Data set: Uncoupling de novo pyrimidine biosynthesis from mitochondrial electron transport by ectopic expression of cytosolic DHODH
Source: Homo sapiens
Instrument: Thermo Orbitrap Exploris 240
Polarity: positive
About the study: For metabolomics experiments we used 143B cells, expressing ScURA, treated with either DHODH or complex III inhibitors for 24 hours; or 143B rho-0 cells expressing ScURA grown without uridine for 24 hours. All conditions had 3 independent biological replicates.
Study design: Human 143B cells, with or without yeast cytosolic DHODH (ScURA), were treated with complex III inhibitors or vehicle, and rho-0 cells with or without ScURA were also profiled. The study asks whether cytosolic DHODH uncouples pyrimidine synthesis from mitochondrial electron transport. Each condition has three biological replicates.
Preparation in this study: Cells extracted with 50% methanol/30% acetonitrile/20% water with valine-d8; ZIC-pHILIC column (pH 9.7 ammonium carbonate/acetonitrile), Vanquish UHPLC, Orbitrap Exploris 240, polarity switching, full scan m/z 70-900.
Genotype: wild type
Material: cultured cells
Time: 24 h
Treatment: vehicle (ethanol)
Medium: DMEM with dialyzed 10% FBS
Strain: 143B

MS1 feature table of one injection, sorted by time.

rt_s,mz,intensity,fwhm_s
580,673.071,7.9e4,10
581,669.080,9.7e5,11
581,744.772,4.4e5,25
581,818.948,1.6e5,9
581,146.165,8.3e4,32
581,835.151,8.2e4,10
581,213.095,7.6e4,15
582,635.142,3.6e5,11
582,691.062,1.4e5,11
582,755.139,7.6e4,8
582,775.713,7.3e4,8
582,693.057,7.0e4,9
583,723.531,7.4e4,12
584,259.093,1.3e5,8
584,467.997,1.1e5,10
584,714.310,1.0e5,26
584,105.074,9.7e4,106
584,212.090,9.2e4,16
584,309.166,9.1e4,14
584,203.007,8.4e4,26
584,212.102,8.0e4,31
585,277.103,4.6e5,10
585,744.681,3.6e5,27
585,857.471,2.1e5,22
585,355.019,2.0e5,9
585,218.984,1.1e5,79
585,682.708,7.4e4,11
586,745.136,1.1e5,29
586,621.319,9.0e4,21
586,299.085,7.7e4,7
586,713.392,7.1e4,9
587,142.948,3.7e5,25
587,262.907,2.9e5,21
587,240.925,1.8e5,27
587,380.858,1.1e5,20
587,715.228,9.7e4,40
587,377.001,8.0e4,9
587,710.974,7.0e4,12
588,220.935,1.4e5,24
588,590.090,1.4e5,10
